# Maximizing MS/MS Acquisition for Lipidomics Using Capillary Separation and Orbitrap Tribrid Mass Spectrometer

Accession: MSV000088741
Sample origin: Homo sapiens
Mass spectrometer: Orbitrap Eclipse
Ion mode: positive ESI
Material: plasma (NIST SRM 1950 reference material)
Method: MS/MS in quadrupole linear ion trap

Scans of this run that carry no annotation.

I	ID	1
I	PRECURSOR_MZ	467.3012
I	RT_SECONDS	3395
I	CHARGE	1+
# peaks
132.9730; 1000 | 362.0121; 982 | 88.9481; 967 | 225.0731; 829 | 347.0150; 808 | 344.8921; 710 | 102.0041; 638 | 375.0950; 627 | 284.2640; 541 | 215.0710; 530 |
219.1810; 524 | 259.9061; 501 | 403.1320; 469 | 431.2550; 458 | 199.1490; 451 | 220.8100; 409 | 362.8810; 406 | 378.1631; 393 | 363.8650; 379 | 435.0280; 369 |
131.1720; 364 | 406.9211; 360

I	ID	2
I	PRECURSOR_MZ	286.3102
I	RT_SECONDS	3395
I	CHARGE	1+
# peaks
56.9921; 1000 | 219.0260; 824 | 144.9671; 758 | 162.9481; 600 | 243.7990; 590 | 244.8121; 435 | 85.0350; 410 | 70.9810; 408 | 160.9321; 394 | 268.1100; 301 |
270.0010; 298 | 262.9481; 294 | 217.0090; 280 | 170.9840; 232 | 111.0611; 227 | 153.1000; 217 | 251.2170; 198 | 159.9700; 196 | 83.0430; 195 | 225.9281; 170 |
142.0800; 160 | 97.0790; 159

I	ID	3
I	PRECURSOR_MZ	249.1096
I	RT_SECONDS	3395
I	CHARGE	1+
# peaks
249.1120; 1000 | 193.1801; 957 | 161.0370; 795 | 57.0051; 636 | 59.0350; 288 | 117.9640; 288 | 137.0320; 242 | 160.0790; 232 | 95.1150; 217 | 231.1960; 207 |
133.0711; 202 | 123.0660; 173 | 147.1440; 163 | 108.9900; 140 | 80.9420; 139 | 149.0400; 136 | 175.1880; 135 | 121.0401; 134 | 221.0830; 134 | 189.1120; 125 |
163.0951; 118 | 97.0681; 114

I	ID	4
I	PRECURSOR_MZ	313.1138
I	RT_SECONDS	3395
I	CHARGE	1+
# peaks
90.9990; 1000 | 225.1010; 790 | 92.0340; 618 | 54.9330; 590 | 149.0211; 494 | 149.9480; 366 | 80.9961; 358 | 226.0721; 95 | 57.0061; 51 | 153.0200; 40 |
224.1400; 32 | 79.0350; 30 | 227.9801; 26 | 69.0770; 25 | 241.8980; 22 | 72.9550; 21 | 100.1220; 20

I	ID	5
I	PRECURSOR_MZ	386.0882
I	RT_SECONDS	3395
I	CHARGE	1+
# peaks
227.0311; 1000 | 225.0710; 541 | 225.9991; 423 | 358.8450; 370 | 223.2511; 347 | 241.0760; 300 | 239.0480; 271 | 301.0031; 244 | 148.9630; 234 | 221.0880; 206 |
90.9520; 205 | 246.0181; 201 | 161.8951; 194 | 166.9361; 194 | 298.9781; 180 | 239.9280; 178 | 297.1761; 170 | 228.9300; 161 | 73.0140; 146 | 222.1260; 145 |
150.9261; 115 | 244.9220; 113

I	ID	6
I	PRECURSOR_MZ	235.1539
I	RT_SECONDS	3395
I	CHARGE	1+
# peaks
179.0791; 1000 | 56.9040; 917 | 122.9840; 78 | 95.0490; 67 | 101.0670; 62 | 132.9800; 51 | 175.0790; 37 | 161.0440; 30 | 121.1010; 27 | 146.9551; 21 |
156.0990; 21 | 105.1190; 21 | 218.0730; 20

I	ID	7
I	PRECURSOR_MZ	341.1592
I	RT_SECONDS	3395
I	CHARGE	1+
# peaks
99.1050; 1000 | 73.0011; 810 | 90.9810; 723 | 324.9660; 248 | 54.9040; 127 | 56.9890; 46 | 74.9650; 40 | 225.0570; 28 | 95.0401; 21 | 123.0350; 20

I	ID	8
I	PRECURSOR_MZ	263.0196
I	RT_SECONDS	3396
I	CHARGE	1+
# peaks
245.1410; 1000 | 218.8990; 983 | 162.9940; 922 | 161.9711; 858 | 160.9231; 701 | 144.9670; 631 | 95.0510; 457 | 216.9960; 448 | 57.0510; 436 | 109.0631; 386 |
185.0130; 384 | 178.8231; 373 | 123.0290; 341 | 165.0860; 308 | 82.9641; 296 | 105.0530; 287 | 173.1540; 261 | 69.0260; 260 | 173.9881; 240 | 81.0090; 236 |
120.9210; 227 | 124.9870; 227

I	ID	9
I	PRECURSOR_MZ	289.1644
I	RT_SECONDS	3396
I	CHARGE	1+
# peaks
99.0290; 1000 | 271.2070; 336 | 228.8480; 282 | 56.9220; 240 | 229.2141; 237 | 215.2051; 185 | 83.0601; 171 | 108.9740; 153 | 135.1080; 146 | 71.0191; 123 |
216.9130; 118 | 169.0781; 118 | 247.0870; 113 | 163.9310; 111 | 133.1360; 105 | 161.0890; 105 | 72.9280; 92 | 85.0961; 91 | 201.2591; 91 | 204.9430; 82 |
231.1150; 81 | 162.9351; 80

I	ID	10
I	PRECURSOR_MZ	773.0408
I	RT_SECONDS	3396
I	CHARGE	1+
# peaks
221.0120; 1000 | 224.9330; 574 | 239.1640; 570 | 299.9230; 530 | 148.9690; 526 | 299.0670; 485 | 166.9430; 372 | 222.1831; 347 | 370.2740; 329 | 369.2601; 309 |
226.0680; 308 | 713.0911; 297 | 507.8020; 240 | 480.7291; 203 | 226.9980; 199 | 240.0620; 187 | 405.2740; 182 | 355.1170; 178 | 511.9021; 176 | 687.1451; 154 |
295.8210; 144 | 472.1771; 144

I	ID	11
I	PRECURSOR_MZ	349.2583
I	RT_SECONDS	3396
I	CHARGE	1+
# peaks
147.0450; 1000 | 228.9600; 539 | 56.9240; 264 | 99.0931; 230 | 148.9411; 183 | 119.1611; 104 | 261.0141; 95 | 59.0380; 94 | 271.0420; 86 | 237.2310; 83 |
70.9900; 82 | 85.0460; 69 | 134.9581; 64 | 123.1440; 63 | 332.1370; 63 | 331.3430; 62 | 227.1941; 61 | 259.3201; 59 | 203.0731; 56 | 307.1880; 48 |
67.0550; 46 | 160.9610; 43

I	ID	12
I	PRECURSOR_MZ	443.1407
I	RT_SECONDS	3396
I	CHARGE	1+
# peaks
203.1440; 1000 | 185.0981; 218 | 139.1020; 125 | 71.0360; 114 | 56.9991; 59 | 121.0530; 42 | 149.0260; 22 | 240.0390; 21 | 157.0260; 20 | 239.0480; 20

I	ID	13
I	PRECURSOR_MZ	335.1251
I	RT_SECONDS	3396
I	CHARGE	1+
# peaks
318.0011; 1000 | 102.0750; 798 | 319.0400; 762 | 100.0711; 686 | 149.0950; 653 | 289.7960; 601 | 56.9050; 580 | 84.0391; 546 | 120.8460; 521 | 99.0250; 510 |
303.8781; 427 | 218.1521; 407 | 81.0750; 385 | 300.9210; 384 | 149.9720; 349 | 110.8700; 347 | 68.9740; 335 | 179.9870; 317 | 224.9730; 306 | 186.9760; 304 |
198.9450; 295 | 213.1031; 293

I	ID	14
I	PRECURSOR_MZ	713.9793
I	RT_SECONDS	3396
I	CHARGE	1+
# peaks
508.8451; 1000 | 424.8121; 606 | 481.9370; 467 | 604.0360; 376 | 383.0670; 357 | 576.9230; 346 | 668.6670; 327 | 466.8890; 242 | 493.4840; 231 | 355.0051; 230 |
540.9690; 227 | 604.6130; 200 | 590.0560; 191 | 563.0051; 181 | 512.9060; 175 | 440.0861; 173 | 534.8931; 154 | 547.8400; 152 | 590.3560; 148 | 523.7950; 140 |
353.9330; 136 | 385.1980; 133

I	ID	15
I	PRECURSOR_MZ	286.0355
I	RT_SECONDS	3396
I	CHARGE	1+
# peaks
219.0770; 1000 | 163.0400; 728 | 216.9100; 566 | 56.9900; 485 | 145.0090; 400 | 160.8320; 334 | 85.0610; 215 | 244.8561; 188 | 243.7691; 184 | 71.0340; 177 |
245.1770; 176 | 262.8051; 175 | 244.1640; 164 | 172.9441; 145 | 111.0650; 127 | 68.8840; 124 | 105.1101; 123 | 269.0010; 107 | 257.9840; 99 | 152.9910; 98 |
268.1300; 95 | 124.9801; 93

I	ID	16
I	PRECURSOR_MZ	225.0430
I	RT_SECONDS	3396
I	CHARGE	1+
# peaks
54.9981; 1000 | 83.0421; 503 | 73.0250; 209 | 95.0831; 76 | 100.0890; 53 | 56.9340; 45 | 209.1940; 32 | 120.9161; 29 | 68.9910; 26 | 109.0690; 24 |
107.0790; 23 | 84.9571; 21

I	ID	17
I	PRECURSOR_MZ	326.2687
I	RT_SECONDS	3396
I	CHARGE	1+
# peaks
58.9940; 1000 | 57.0090; 429 | 121.0680; 349 | 182.9731; 319 | 89.0150; 276 | 116.9710; 254 | 88.1200; 216 | 70.9670; 166 | 97.0170; 125 | 269.3330; 123 |
241.8010; 115 | 147.1160; 112 | 83.0790; 107 | 242.1120; 95 | 224.2631; 93 | 95.1171; 85 | 102.9990; 81 | 253.0121; 70 | 185.1740; 68 | 123.0741; 66 |
254.1440; 64 | 268.9731; 61

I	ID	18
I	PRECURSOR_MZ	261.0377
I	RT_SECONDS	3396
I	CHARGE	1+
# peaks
159.9710; 1000 | 215.8490; 635 | 243.2500; 385 | 219.0181; 384 | 244.0581; 232 | 148.9700; 204 | 57.0670; 204 | 132.9800; 203 | 95.1000; 191 | 170.0440; 176 |
163.0401; 173 | 111.9790; 165 | 68.8941; 144 | 109.1060; 139 | 132.0291; 123 | 157.8650; 122 | 187.1070; 122 | 116.9861; 119 | 172.9911; 118 | 171.9120; 117 |
81.0200; 115 | 158.9470; 115

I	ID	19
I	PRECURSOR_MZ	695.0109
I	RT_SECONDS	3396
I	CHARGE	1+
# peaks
554.0341; 1000 | 526.8441; 412 | 512.0671; 329 | 586.0140; 198 | 201.8940; 183 | 470.0370; 173 | 442.9420; 158 | 426.3680; 147 | 470.4380; 135 | 461.0090; 134 |
425.9420; 114 | 568.2791; 112 | 512.9100; 110 | 401.8441; 109 | 337.3100; 108 | 375.1280; 95 | 485.2090; 91 | 576.1650; 82 | 399.6510; 81 | 554.3410; 80 |
468.6960; 80 | 386.0050; 79

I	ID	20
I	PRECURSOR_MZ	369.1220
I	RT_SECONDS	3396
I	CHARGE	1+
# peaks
91.0311; 1000 | 147.0840; 833 | 286.0370; 757 | 129.0860; 592 | 73.0201; 436 | 356.0471; 413 | 100.9930; 386 | 303.9871; 341 | 147.9880; 320 | 92.1100; 317 |
285.0930; 252 | 70.9100; 237 | 301.9550; 235 | 129.9960; 226 | 299.9640; 144 | 301.0941; 139 | 168.0190; 139 | 102.0610; 137 | 74.0730; 123 | 168.9140; 109 |
270.0360; 109 | 166.9610; 101

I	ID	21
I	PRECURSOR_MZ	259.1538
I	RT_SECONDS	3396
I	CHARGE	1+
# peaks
111.0081; 1000 | 160.9550; 795 | 56.9930; 635 | 216.9750; 623 | 123.0051; 615 | 101.0510; 610 | 99.0500; 553 | 203.1480; 472 | 175.0270; 450 | 81.0860; 438 |
146.9600; 372 | 241.0600; 344 | 129.1491; 335 | 231.0771; 312 | 55.0361; 302 | 163.0540; 278 | 133.0530; 266 | 71.0800; 266 | 93.0850; 231 | 109.0580; 226 |
143.0941; 221 | 149.1330; 218

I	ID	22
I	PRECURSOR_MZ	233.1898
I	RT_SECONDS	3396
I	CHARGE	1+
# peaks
219.0060; 1000 | 56.9320; 925 | 163.0120; 809 | 58.9790; 763 | 144.9360; 587 | 176.9260; 557 | 160.9861; 527 | 215.0251; 443 | 217.1020; 423 | 187.1550; 385 |
130.9810; 316 | 202.9570; 311 | 80.9791; 309 | 178.9550; 294 | 191.0661; 274 | 121.1410; 272 | 149.0780; 265 | 158.8751; 258 | 107.1460; 257 | 173.2050; 254 |
69.0480; 251 | 95.1140; 239

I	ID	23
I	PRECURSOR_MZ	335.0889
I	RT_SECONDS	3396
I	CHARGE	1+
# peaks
148.9740; 1000 | 121.0791; 846 | 85.0410; 270 | 240.8600; 263 | 197.1341; 205 | 270.9850; 180 | 228.0270; 162 | 144.0490; 155 | 275.1641; 143 | 306.9650; 141 |
56.9790; 130 | 135.1460; 130 | 90.9051; 120 | 227.2820; 110 | 291.1460; 104 | 80.9160; 103 | 201.8320; 100 | 318.1141; 99 | 317.1060; 95 | 151.0410; 95 |
145.0510; 90 | 104.9561; 85

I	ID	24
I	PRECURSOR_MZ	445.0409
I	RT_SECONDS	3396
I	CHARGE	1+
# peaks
358.9620; 1000 | 90.9700; 234 | 72.9491; 232 | 341.0261; 177 | 203.1260; 162 | 149.0020; 160 | 166.9460; 130 | 204.0961; 91 | 224.9930; 91 | 324.9790; 76 |
429.0910; 58 | 185.2050; 49 | 223.0560; 48 | 239.0220; 41 | 358.1381; 38 | 343.1010; 33 | 241.0400; 31 | 186.2021; 30 | 221.1040; 30 | 70.9850; 23 |
56.9190; 22 | 139.1160; 21

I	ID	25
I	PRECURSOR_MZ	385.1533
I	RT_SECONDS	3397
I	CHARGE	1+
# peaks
227.0120; 1000 | 246.0580; 610 | 224.9841; 558 | 161.9950; 448 | 223.1150; 413 | 240.9960; 411 | 226.0600; 315 | 221.1261; 286 | 72.9410; 276 | 148.9890; 270 |
239.0791; 262 | 91.0290; 227 | 217.9131; 216 | 301.1060; 207 | 299.0740; 206 | 298.1820; 199 | 167.0330; 177 | 297.2270; 174 | 239.9880; 167 | 228.9291; 162 |
174.0140; 151 | 244.9791; 148

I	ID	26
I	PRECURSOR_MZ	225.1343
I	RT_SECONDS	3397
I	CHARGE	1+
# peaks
120.0810; 1000 | 107.0130; 693 | 84.9371; 479 | 79.0100; 193 | 106.0080; 192 | 152.9781; 177 | 81.0050; 173 | 104.9370; 157 | 183.0200; 135 | 82.0320; 113 |
56.9041; 93 | 95.0691; 91 | 102.9500; 87 | 91.0080; 73 | 197.9970; 65 | 181.1790; 64 | 125.0921; 57 | 120.9200; 57 | 144.1711; 50 | 184.0191; 47 |
147.9631; 44 | 180.1670; 41

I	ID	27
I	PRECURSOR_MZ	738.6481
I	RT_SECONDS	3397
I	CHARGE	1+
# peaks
184.0150; 1000 | 185.0220; 254 | 606.9661; 79 | 375.7561; 76 | 569.6151; 55 | 517.2040; 54 | 602.4000; 51 | 721.3490; 48 | 445.7990; 45 | 340.0331; 38 |
88.9950; 36 | 593.4910; 35 | 617.1590; 34 | 247.0311; 33 | 452.9731; 31 | 461.9571; 30 | 534.8810; 30 | 562.4191; 28 | 658.9850; 27 | 475.2870; 26 |
99.0420; 25 | 599.9160; 23

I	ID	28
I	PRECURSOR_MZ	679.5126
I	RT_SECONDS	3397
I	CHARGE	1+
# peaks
661.7470; 1000 | 661.4010; 857 | 435.2500; 635 | 385.2730; 611 | 343.4101; 427 | 643.7290; 393 | 135.0891; 358 | 444.9801; 346 | 545.6040; 342 | 494.3820; 340 |
456.5570; 319 | 181.0340; 316 | 556.0240; 294 | 436.2600; 288 | 90.9080; 285 | 541.5280; 266 | 264.8900; 262 | 335.3490; 243 | 120.1020; 209 | 428.0640; 207 |
254.8580; 206 | 575.4391; 204

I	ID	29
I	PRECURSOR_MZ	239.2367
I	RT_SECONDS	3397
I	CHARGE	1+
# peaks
221.1270; 1000 | 90.9230; 598 | 73.0280; 372 | 89.0260; 300 | 105.0060; 256 | 56.9420; 179 | 163.0820; 124 | 80.9620; 120 | 95.0510; 94 | 109.0831; 92 |
123.1100; 89 | 149.1040; 83 | 127.1041; 51 | 179.2320; 51 | 83.1000; 51 | 137.1300; 50 | 125.0000; 46 | 151.1040; 46 | 107.1330; 45 | 183.1610; 43 |
221.8960; 43 | 133.1320; 40

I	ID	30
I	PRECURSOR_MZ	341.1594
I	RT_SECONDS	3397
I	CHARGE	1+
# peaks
73.0161; 1000 | 91.0470; 885 | 326.0360; 524 | 92.0561; 453 | 56.9870; 294 | 100.0310; 269 | 74.0790; 231 | 324.2350; 163 | 300.0570; 87 | 97.0241; 72 |
58.0210; 60 | 161.0701; 60 | 55.0780; 56 | 286.2330; 52 | 68.9600; 50 | 83.0760; 48 | 144.8791; 47 | 149.0320; 46 | 133.9401; 45 | 227.1561; 45 |
71.9310; 44 | 281.9510; 44

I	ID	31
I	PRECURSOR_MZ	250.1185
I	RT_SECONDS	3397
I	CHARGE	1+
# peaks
232.1630; 1000 | 57.0301; 649 | 193.9581; 614 | 81.0021; 605 | 101.0420; 598 | 204.0640; 499 | 70.9770; 449 | 58.9550; 411 | 222.0660; 361 | 160.9920; 316 |
176.8521; 293 | 79.0350; 291 | 117.9850; 267 | 88.0491; 252 | 104.9220; 237 | 138.0170; 236 | 161.8251; 233 | 134.1090; 223 | 109.1121; 209 | 146.1401; 205 |
95.0460; 195 | 85.0581; 193

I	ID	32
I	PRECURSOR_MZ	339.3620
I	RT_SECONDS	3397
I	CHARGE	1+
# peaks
56.9170; 1000 | 71.0630; 513 | 97.0301; 341 | 111.1460; 336 | 85.0910; 317 | 95.0070; 224 | 135.0890; 211 | 321.2450; 207 | 54.9810; 181 | 321.9891; 174 |
108.9900; 170 | 251.2460; 161 | 125.0660; 159 | 139.0590; 143 | 167.0500; 139 | 149.0240; 126 | 209.1021; 125 | 81.0530; 123 | 182.2250; 122 | 121.0781; 120 |
73.0860; 118 | 101.0000; 114

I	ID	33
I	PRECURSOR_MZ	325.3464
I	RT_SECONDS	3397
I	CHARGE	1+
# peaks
82.9470; 1000 | 57.0021; 943 | 69.0011; 541 | 97.0680; 402 | 307.2131; 380 | 111.1311; 348 | 85.0730; 346 | 125.1230; 343 | 70.9871; 339 | 204.9130; 269 |
148.9610; 238 | 81.0741; 234 | 249.7660; 232 | 204.1170; 223 | 101.0790; 209 | 247.2020; 195 | 172.0810; 193 | 289.0231; 186 | 122.9790; 175 | 232.8290; 172 |
133.0250; 166 | 226.9900; 165

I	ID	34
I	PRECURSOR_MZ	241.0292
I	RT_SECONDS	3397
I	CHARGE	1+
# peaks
223.0770; 1000 | 57.0080; 865 | 54.9340; 662 | 69.0431; 527 | 184.0810; 513 | 105.0140; 493 | 97.0631; 453 | 213.1380; 419 | 122.9680; 380 | 85.0480; 340 |
111.0841; 335 | 91.0060; 332 | 113.0280; 319 | 70.9510; 303 | 125.0930; 252 | 121.0020; 250 | 81.0181; 248 | 156.9191; 247 | 180.9450; 237 | 114.1471; 233 |
93.1011; 202 | 195.0730; 193

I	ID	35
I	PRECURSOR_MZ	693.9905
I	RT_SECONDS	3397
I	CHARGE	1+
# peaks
552.0510; 1000 | 524.8080; 350 | 482.8381; 341 | 634.0210; 323 | 383.6530; 293 | 509.8331; 247 | 468.0100; 199 | 583.7930; 192 | 510.1610; 188 | 511.0410; 178 |
426.8580; 130 | 384.7300; 119 | 510.5450; 103 | 550.7690; 88 | 525.1980; 86 | 543.0350; 84 | 551.4880; 84 | 511.8040; 78 | 425.8670; 70 | 475.8701; 69 |
513.1421; 65 | 471.1411; 65

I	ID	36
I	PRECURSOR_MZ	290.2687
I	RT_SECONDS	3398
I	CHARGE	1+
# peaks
242.1880; 1000 | 99.0100; 860 | 230.0140; 483 | 163.8030; 271 | 57.0540; 260 | 272.2300; 241 | 212.9441; 232 | 71.0750; 230 | 218.9391; 229 | 81.0580; 207 |
144.0241; 202 | 122.0400; 177 | 135.0550; 158 | 187.7750; 156 | 102.0810; 141 | 160.8550; 139 | 218.1300; 129 | 108.9950; 127 | 127.0530; 123 | 184.1430; 115 |
232.9471; 115 | 188.7810; 113

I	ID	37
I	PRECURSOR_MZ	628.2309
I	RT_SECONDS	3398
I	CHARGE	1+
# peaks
241.1120; 1000 | 355.0200; 823 | 239.0930; 702 | 221.0381; 510 | 239.9950; 492 | 628.2261; 486 | 225.1400; 323 | 223.1350; 319 | 610.3780; 272 | 297.2690; 266 |
300.9620; 261 | 222.8180; 231 | 298.0770; 216 | 149.0710; 205 | 353.7310; 199 | 228.8820; 195 | 85.9660; 186 | 316.0710; 179 | 222.0401; 179 | 150.8800; 176 |
295.9590; 168 | 373.1771; 160

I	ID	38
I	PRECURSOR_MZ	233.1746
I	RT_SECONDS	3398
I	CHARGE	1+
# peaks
162.9921; 1000 | 218.9760; 793 | 56.9850; 593 | 144.9701; 577 | 177.0750; 401 | 160.9951; 385 | 58.9500; 302 | 173.0351; 248 | 105.0911; 247 | 215.0410; 236 |
149.0250; 229 | 187.0190; 219 | 204.8350; 210 | 54.9450; 194 | 121.0521; 175 | 130.9960; 167 | 158.9331; 161 | 94.9990; 150 | 171.1690; 144 | 177.9821; 134 |
161.9441; 132 | 44.9451; 127

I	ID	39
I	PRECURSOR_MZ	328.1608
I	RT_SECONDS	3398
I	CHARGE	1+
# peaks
239.0110; 1000 | 221.0430; 749 | 225.0320; 362 | 98.9790; 102 | 73.0850; 80 | 91.0820; 67 | 56.9760; 58 | 252.1411; 34 | 227.0460; 33 | 243.9501; 30 |
153.0480; 28 | 233.9931; 28 | 154.0270; 26 | 310.2451; 25 | 175.8851; 23

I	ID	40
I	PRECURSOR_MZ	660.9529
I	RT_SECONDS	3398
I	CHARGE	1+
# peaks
619.0140; 1000 | 536.9110; 783 | 452.8900; 781 | 494.8750; 611 | 467.7820; 441 | 411.0530; 434 | 510.0280; 376 | 509.6670; 279 | 425.9960; 265 | 425.5110; 255 |
398.1841; 162 | 382.9280; 156 | 397.7430; 152 | 439.6790; 139 | 576.8911; 133 | 354.7270; 125 | 482.0591; 111 | 440.7330; 94 | 452.4861; 78 | 305.2331; 77 |
424.7191; 75 | 561.5010; 73

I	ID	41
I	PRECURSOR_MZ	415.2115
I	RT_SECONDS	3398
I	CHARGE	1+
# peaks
119.1261; 1000 | 344.9630; 421 | 73.0151; 151 | 91.0720; 140 | 132.9971; 29 | 134.8890; 26

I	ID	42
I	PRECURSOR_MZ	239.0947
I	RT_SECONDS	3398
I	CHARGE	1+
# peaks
222.0781; 1000 | 91.0280; 504 | 92.0060; 303 | 72.9500; 274 | 57.0321; 258 | 158.1800; 251 | 103.0800; 207 | 69.0320; 178 | 183.0380; 164 | 105.0500; 159 |
73.9040; 149 | 194.1560; 133 | 156.1050; 126 | 180.1010; 124 | 111.0360; 121 | 59.0180; 118 | 132.9891; 116 | 72.0861; 114 | 88.9481; 112 | 166.0891; 111 |
105.9760; 109 | 198.2041; 104

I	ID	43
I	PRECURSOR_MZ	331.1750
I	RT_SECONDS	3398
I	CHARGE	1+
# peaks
98.9850; 1000 | 228.8730; 386 | 271.0580; 369 | 90.9870; 140 | 229.2700; 132 | 177.0010; 84 | 148.9720; 71 | 80.9170; 58 | 174.9110; 54 | 101.0810; 52 |
288.9400; 52 | 95.0871; 51 | 312.9870; 48 | 92.0270; 47 | 72.9470; 46 | 210.8820; 45 | 105.1280; 44 | 56.9300; 43 | 54.9680; 43 | 86.0250; 38 |
161.0280; 38 | 227.2791; 35

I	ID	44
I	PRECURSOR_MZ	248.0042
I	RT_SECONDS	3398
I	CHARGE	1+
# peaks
163.9431; 1000 | 220.0340; 520 | 133.9070; 475 | 160.0231; 388 | 161.8860; 318 | 71.0110; 304 | 57.0000; 288 | 115.0600; 271 | 230.0751; 263 | 159.0281; 259 |
115.8980; 233 | 122.9170; 214 | 136.0911; 205 | 171.8931; 194 | 128.8340; 174 | 191.9920; 172 | 233.1511; 155 | 182.0120; 150 | 174.0590; 149 | 141.0320; 136 |
101.0610; 136 | 130.1370; 134

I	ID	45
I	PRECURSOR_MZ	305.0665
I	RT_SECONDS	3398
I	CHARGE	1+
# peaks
219.0420; 1000 | 164.0320; 797 | 163.0240; 744 | 160.9320; 436 | 262.8880; 423 | 144.9650; 350 | 245.0680; 339 | 179.1280; 250 | 244.7630; 220 | 216.9750; 219 |
68.9400; 207 | 172.9541; 165 | 259.1271; 121 | 83.0441; 119 | 287.2471; 112 | 133.0300; 106 | 109.1061; 101 | 199.1050; 85 | 70.9941; 81 | 201.1020; 78 |
162.0210; 73 | 56.9320; 73

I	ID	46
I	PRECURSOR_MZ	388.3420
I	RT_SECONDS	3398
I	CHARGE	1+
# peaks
129.0390; 1000 | 111.0900; 584 | 147.0700; 554 | 71.0350; 222 | 101.0480; 204 | 226.9720; 134 | 56.9860; 129 | 285.0850; 128 | 355.2650; 89 | 354.9210; 86 |
91.0430; 76 | 226.0430; 75 | 247.0600; 60 | 299.8540; 59 | 225.0280; 58 | 241.2540; 50 | 228.1040; 49 | 302.0120; 48 | 223.1791; 47 | 220.9560; 47 |
72.9400; 44 | 239.9890; 42

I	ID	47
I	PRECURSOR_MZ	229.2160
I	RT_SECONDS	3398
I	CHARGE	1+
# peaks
100.0431; 1000 | 68.9991; 157 | 114.0031; 111 | 115.0650; 88 | 54.9030; 80 | 151.0370; 76 | 56.9881; 51 | 105.1190; 45 | 88.0431; 43 | 95.0971; 41 |
83.0140; 38 | 201.2151; 31 | 70.9840; 30 | 73.0300; 30 | 108.0240; 28 | 66.9420; 27 | 113.0240; 26 | 81.0740; 25 | 101.0401; 25 | 173.0531; 24 |
183.1180; 24 | 145.0000; 23

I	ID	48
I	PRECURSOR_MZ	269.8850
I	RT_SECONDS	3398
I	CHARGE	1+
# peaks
99.0650; 1000 | 228.0120; 708 | 100.0410; 470 | 54.9560; 247 | 200.2040; 142 | 57.0351; 109 | 55.9220; 104 | 197.8950; 91 | 197.0320; 87 | 210.0241; 59 |
199.8211; 49 | 218.0720; 47 | 225.9571; 47 | 82.0090; 46 | 157.9220; 36 | 103.0160; 34 | 86.0830; 33 | 81.1111; 32 | 132.9710; 32 | 167.9680; 32 |
209.1440; 31 | 213.9820; 31

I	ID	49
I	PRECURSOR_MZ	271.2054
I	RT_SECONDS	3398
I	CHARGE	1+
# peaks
141.9831; 1000 | 88.0850; 506 | 229.1990; 394 | 130.1010; 324 | 99.0261; 320 | 56.9710; 313 | 54.9210; 311 | 69.0780; 230 | 228.8200; 211 | 159.0860; 203 |
147.0530; 202 | 253.1140; 187 | 80.9490; 168 | 123.1521; 164 | 71.0200; 141 | 219.0510; 138 | 83.0250; 136 | 132.9520; 128 | 215.2081; 119 | 149.0821; 112 |
183.1411; 106 | 201.1811; 99

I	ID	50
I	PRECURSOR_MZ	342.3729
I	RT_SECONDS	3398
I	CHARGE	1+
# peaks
99.0510; 1000 | 100.0770; 510 | 56.9950; 432 | 85.0641; 306 | 265.0230; 107 | 72.8980; 83 | 69.0010; 77 | 325.7830; 75 | 81.0550; 72 | 83.0851; 68 |
269.8820; 63 | 98.0731; 58 | 123.0421; 57 | 271.0321; 52 | 73.9651; 51 | 85.8770; 47 | 307.1260; 46 | 203.1031; 45 | 71.0510; 45 | 212.2250; 44 |
298.0220; 42 | 299.8460; 42

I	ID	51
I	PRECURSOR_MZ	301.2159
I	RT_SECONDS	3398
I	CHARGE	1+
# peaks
210.9351; 1000 | 242.0760; 923 | 113.0190; 787 | 255.1580; 767 | 54.9720; 686 | 283.2170; 611 | 99.0720; 554 | 57.0730; 466 | 227.0831; 463 | 183.0341; 444 |
172.9080; 413 | 229.0450; 413 | 212.8950; 371 | 215.9770; 352 | 237.0921; 352 | 146.8770; 342 | 121.0760; 342 | 69.0390; 340 | 241.2570; 338 | 85.0520; 333 |
94.9291; 330 | 203.2481; 322

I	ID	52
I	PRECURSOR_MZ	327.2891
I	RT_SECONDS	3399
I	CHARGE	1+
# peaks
98.9430; 1000 | 233.0670; 311 | 152.9561; 209 | 229.0430; 173 | 174.9910; 113 | 251.0331; 112 | 309.1840; 80 | 151.9920; 79 | 95.0630; 78 | 214.9150; 58 |
66.9661; 55 | 109.0260; 47 | 136.9821; 45 | 170.9420; 42 | 58.9661; 39 | 68.9330; 38 | 123.0671; 35 | 146.9940; 32 | 111.0110; 31 | 131.1170; 31 |
160.9680; 29 | 231.1391; 28

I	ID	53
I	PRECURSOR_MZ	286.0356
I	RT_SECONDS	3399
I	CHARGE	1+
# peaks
98.9450; 1000 | 161.8911; 681 | 217.9931; 659 | 111.0430; 407 | 68.9100; 358 | 54.9350; 340 | 171.9010; 305 | 160.8831; 294 | 82.8900; 194 | 162.9410; 178 |
269.0301; 174 | 245.9841; 165 | 56.8980; 162 | 220.0891; 146 | 62.9720; 135 | 145.0440; 134 | 123.1300; 125 | 270.9910; 124 | 117.0420; 124 | 125.1030; 122 |
97.1130; 119 | 230.8911; 109

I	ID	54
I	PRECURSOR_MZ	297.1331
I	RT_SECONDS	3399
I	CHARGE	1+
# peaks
226.9740; 1000 | 225.0250; 362 | 90.9960; 245 | 229.0790; 204 | 73.0330; 202 | 54.9901; 195 | 226.0490; 178 | 56.9630; 129 | 81.0260; 96 | 93.0870; 89 |
283.1610; 77 | 97.0570; 72 | 281.0100; 65 | 75.0310; 55 | 83.0421; 54 | 68.9880; 47 | 85.0340; 44 | 79.0181; 43 | 91.9210; 34 | 111.1410; 33 |
135.1230; 29 | 282.7520; 29

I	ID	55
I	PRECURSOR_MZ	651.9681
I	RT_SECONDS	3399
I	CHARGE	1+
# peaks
552.0230; 1000 | 467.8470; 678 | 524.8311; 546 | 383.7290; 374 | 510.0651; 293 | 425.7001; 258 | 490.4780; 242 | 440.8771; 238 | 359.9980; 208 | 583.9140; 191 |
509.6790; 161 | 512.6151; 125 | 510.9661; 124 | 467.4570; 118 | 398.8241; 109 | 426.0950; 106 | 482.8070; 103 | 279.8890; 96 | 514.0210; 94 | 557.0100; 90 |
355.6581; 89 | 166.9310; 87

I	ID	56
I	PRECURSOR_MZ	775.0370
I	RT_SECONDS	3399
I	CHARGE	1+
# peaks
578.0360; 1000 | 425.7650; 552 | 510.3310; 524 | 714.9850; 497 | 509.9530; 477 | 383.7260; 453 | 541.9871; 437 | 591.0801; 378 | 513.8590; 363 | 224.8550; 362 |
239.8190; 359 | 239.1581; 342 | 482.9490; 342 | 467.8660; 341 | 551.9910; 337 | 414.7811; 276 | 221.0271; 275 | 400.0930; 271 | 578.5010; 269 | 229.2230; 226 |
605.0980; 221 | 495.0220; 209

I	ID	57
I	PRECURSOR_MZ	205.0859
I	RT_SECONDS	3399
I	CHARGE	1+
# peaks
119.9380; 1000 | 118.9130; 982 | 134.9720; 681 | 149.9290; 658 | 114.9651; 526 | 188.0300; 457 | 160.2010; 434 | 117.9671; 373 | 177.8461; 361 | 145.9900; 348 |
132.0491; 325 | 88.0321; 318 | 191.1191; 292 | 105.0910; 285 | 132.8690; 254 | 86.0571; 212 | 136.0981; 207 | 140.1590; 194 | 149.0340; 193 | 145.0620; 191 |
161.8621; 184 | 90.9890; 170

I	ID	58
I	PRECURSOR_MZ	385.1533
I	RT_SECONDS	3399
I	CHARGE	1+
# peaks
128.9541; 1000 | 111.0711; 542 | 147.1030; 379 | 101.0910; 358 | 354.9290; 341 | 91.1030; 272 | 227.0280; 214 | 228.0160; 186 | 70.9980; 170 | 285.0410; 155 |
72.9481; 150 | 246.0830; 120 | 226.0810; 117 | 298.1601; 111 | 247.0620; 106 | 57.0191; 102 | 218.9640; 101 | 162.8491; 88 | 225.0970; 87 | 229.1140; 68 |
240.9360; 68 | 220.0840; 65

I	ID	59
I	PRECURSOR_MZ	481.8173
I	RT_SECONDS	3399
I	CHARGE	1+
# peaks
426.0181; 1000 | 369.9310; 575 | 339.3410; 522 | 408.0150; 502 | 440.0130; 458 | 407.4750; 350 | 398.0630; 350 | 370.3120; 344 | 397.7460; 336 | 355.9231; 326 |
376.8440; 295 | 152.9600; 277 | 213.2040; 268 | 272.9200; 261 | 357.1800; 239 | 425.4020; 221 | 372.1670; 219 | 435.7800; 185 | 167.0951; 181 | 450.2670; 175 |
164.0410; 167 | 455.5160; 160

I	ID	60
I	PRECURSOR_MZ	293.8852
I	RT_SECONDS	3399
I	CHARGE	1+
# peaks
221.1750; 1000 | 161.0061; 745 | 203.0931; 670 | 156.9380; 429 | 101.0201; 311 | 101.9880; 305 | 238.0741; 274 | 170.9311; 259 | 56.9660; 250 | 248.0141; 247 |
179.0321; 224 | 232.9031; 217 | 277.0370; 212 | 209.0061; 198 | 150.1000; 166 | 149.1531; 155 | 241.0131; 127 | 164.9900; 122 | 199.0990; 115 | 174.1160; 112 |
288.8540; 110 | 207.1551; 109

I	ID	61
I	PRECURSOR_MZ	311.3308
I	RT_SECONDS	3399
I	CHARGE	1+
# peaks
238.9220; 1000 | 221.0741; 937 | 225.0710; 458 | 91.1080; 231 | 72.9790; 194 | 56.9460; 72 | 226.9680; 69 | 71.0900; 37 | 68.9950; 31 | 83.0820; 26 |
223.1081; 22 | 111.0270; 21 | 97.1040; 21

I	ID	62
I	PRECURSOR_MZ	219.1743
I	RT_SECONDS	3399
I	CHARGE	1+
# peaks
91.0780; 1000 | 73.0011; 954 | 95.0100; 66 | 179.1181; 49 | 137.0830; 37 | 161.0121; 35 | 74.9211; 35 | 207.0070; 35 | 56.9370; 34 | 165.0240; 29 |
105.0731; 27 | 143.0240; 26

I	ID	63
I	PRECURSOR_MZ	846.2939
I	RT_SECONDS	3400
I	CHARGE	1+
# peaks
225.1200; 1000 | 298.9880; 556 | 221.0760; 538 | 369.1051; 465 | 798.0201; 354 | 239.2360; 282 | 295.1180; 227 | 485.4710; 227 | 238.8870; 223 | 313.2260; 207 |
312.2401; 201 | 808.0140; 195 | 692.7470; 181 | 728.6050; 174 | 222.1700; 173 | 325.0970; 157 | 506.7080; 157 | 73.0450; 155 | 710.1340; 146 | 760.9650; 144 |
258.0090; 141 | 354.9180; 139
